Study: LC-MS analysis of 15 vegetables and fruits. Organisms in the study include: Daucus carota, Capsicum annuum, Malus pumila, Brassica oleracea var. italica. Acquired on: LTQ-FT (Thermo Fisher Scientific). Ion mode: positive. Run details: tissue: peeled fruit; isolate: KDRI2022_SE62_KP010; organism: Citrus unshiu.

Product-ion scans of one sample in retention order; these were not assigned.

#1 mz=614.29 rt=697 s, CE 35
596.24 12
578.14 4
568.53 5
552.68 6
534.53 5
516.04 100
508.96 15
494.15 6
488.29 7
481.80 14
472.67 11
452.36 28
437.03 6
399.09 8
397.12 5
307.38 31
249.07 5
187.23 4

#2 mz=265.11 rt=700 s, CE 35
143.93 19
132.93 100
121.94 35

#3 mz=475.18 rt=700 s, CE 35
458.32 72
457.31 100
441.32 22
440.33 31
403.17 19
400.37 14
383.14 36
361.45 20
360.31 18
343.20 19
329.38 31
303.34 21
287.19 15
281.13 22
271.29 14
253.26 26
185.30 14
133.03 18

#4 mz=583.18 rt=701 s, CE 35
565.34 5
564.56 4
484.99 100
454.21 4
450.93 52
386.81 6
289.21 3
264.88 3

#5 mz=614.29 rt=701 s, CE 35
597.49 8
596.51 9
530.21 8
515.94 74
509.15 8
494.31 14
482.10 8
472.83 7
465.53 11
452.29 81
450.90 13
434.43 16
399.13 8
397.12 9
333.59 14
308.20 9
307.31 100
305.54 15

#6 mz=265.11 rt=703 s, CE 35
143.91 8
132.88 100
121.95 17

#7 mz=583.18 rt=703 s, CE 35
565.29 8
564.26 4
522.00 3
485.03 100
484.32 4
450.80 61
424.03 5
386.89 4
264.91 9

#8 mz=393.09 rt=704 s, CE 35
375.27 3
132.89 100

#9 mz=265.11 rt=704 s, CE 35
248.12 100
230.09 10
175.97 16
145.02 3
133.97 7
132.99 8
122.98 6
121.95 8
104.01 16
85.84 9

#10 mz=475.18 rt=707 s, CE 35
458.24 80
457.28 85
440.49 39
431.15 10
415.33 9
400.30 10
360.20 26
343.13 100
342.05 16
341.11 7
334.52 8
311.30 9
286.07 6
283.12 7
272.10 8
249.30 9
163.17 9
132.96 7

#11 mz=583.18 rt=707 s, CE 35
565.09 6
564.27 10
530.03 4
521.78 4
484.98 62
477.84 7
454.22 14
452.29 7
450.92 100
424.03 14
402.50 8
397.24 7
395.15 5
381.23 4
379.09 23
362.92 6
323.30 7
265.05 11

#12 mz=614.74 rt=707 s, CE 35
597.24 40
569.13 25
552.06 11
516.45 40
486.46 11
483.18 21
482.06 67
478.45 8
452.01 34
438.08 10
399.23 100
397.07 8
367.33 10
333.47 27
309.00 14
308.05 12
307.29 78
296.13 27

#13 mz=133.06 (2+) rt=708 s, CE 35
115.91 4
87.85 3
86.88 100

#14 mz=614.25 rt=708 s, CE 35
597.45 50
596.36 37
595.23 7
517.08 17
516.05 42
495.08 9
494.28 6
485.15 8
482.20 36
481.55 39
464.38 8
452.20 31
418.02 7
399.20 27
381.40 7
308.60 13
307.37 100
297.02 5

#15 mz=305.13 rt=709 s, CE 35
287.12 100

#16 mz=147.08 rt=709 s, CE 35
129.91 100

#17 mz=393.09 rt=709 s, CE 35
149.01 4
132.97 100

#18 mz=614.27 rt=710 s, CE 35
597.06 68
552.82 28
516.97 18
515.95 61
514.83 19
494.38 21
488.99 15
485.51 20
482.09 63
481.29 43
468.20 86
452.42 33
434.18 42
428.06 15
409.91 29
399.13 25
333.51 38
307.64 100

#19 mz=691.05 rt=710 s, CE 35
672.81 13
617.43 17
592.96 69
582.73 32
559.07 100
558.45 21
557.10 15
515.34 18
509.16 10
476.07 15
452.79 18
450.04 28
418.69 18
413.45 27
396.97 20
378.13 12
372.78 17
313.04 10

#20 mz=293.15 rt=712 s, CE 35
275.17 26
263.04 7
230.23 3
146.91 100
129.92 5

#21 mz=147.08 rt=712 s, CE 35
129.88 100

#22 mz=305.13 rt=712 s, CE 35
287.14 100
186.12 3

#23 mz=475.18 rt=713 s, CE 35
458.44 24
457.26 100
405.48 11
376.99 10
370.14 12
369.31 10
361.67 9
360.35 16
353.40 15
352.51 12
347.15 26
343.29 34
337.04 24
329.13 26
311.32 14
294.99 24
260.15 12
257.32 9

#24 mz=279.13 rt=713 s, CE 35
270.24 33
262.21 21
261.02 100
251.07 24
243.17 27
234.15 17
233.29 40
219.15 19
212.91 10
204.83 13
200.99 12
199.04 12
180.94 72
162.84 17
158.09 64
149.99 10
134.06 24
114.16 10

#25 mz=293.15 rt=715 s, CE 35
275.12 10
146.98 100
129.93 9

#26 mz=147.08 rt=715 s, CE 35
129.91 100

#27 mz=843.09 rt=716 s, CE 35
824.59 16
753.30 6
745.15 13
744.26 5
707.20 46
706.30 100
705.42 15
514.20 8
443.42 8
314.73 4

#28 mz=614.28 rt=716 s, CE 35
597.21 11
596.33 65
580.39 11
578.12 13
515.88 100
514.32 9
507.69 9
482.10 37
472.79 12
468.86 11
468.10 97
452.20 16
449.97 10
409.93 12
399.09 33
369.32 22
345.23 10
307.21 14

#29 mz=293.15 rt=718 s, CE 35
275.19 12
262.92 3
146.93 100
129.94 7

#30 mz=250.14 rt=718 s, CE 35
240.78 5
232.85 17
232.01 100
221.68 5
214.13 15
211.62 5
204.17 10
201.87 19
180.13 5
176.01 4
172.02 15
155.99 8
136.01 74
129.99 14
119.96 3
117.99 3
105.99 4
96.90 23
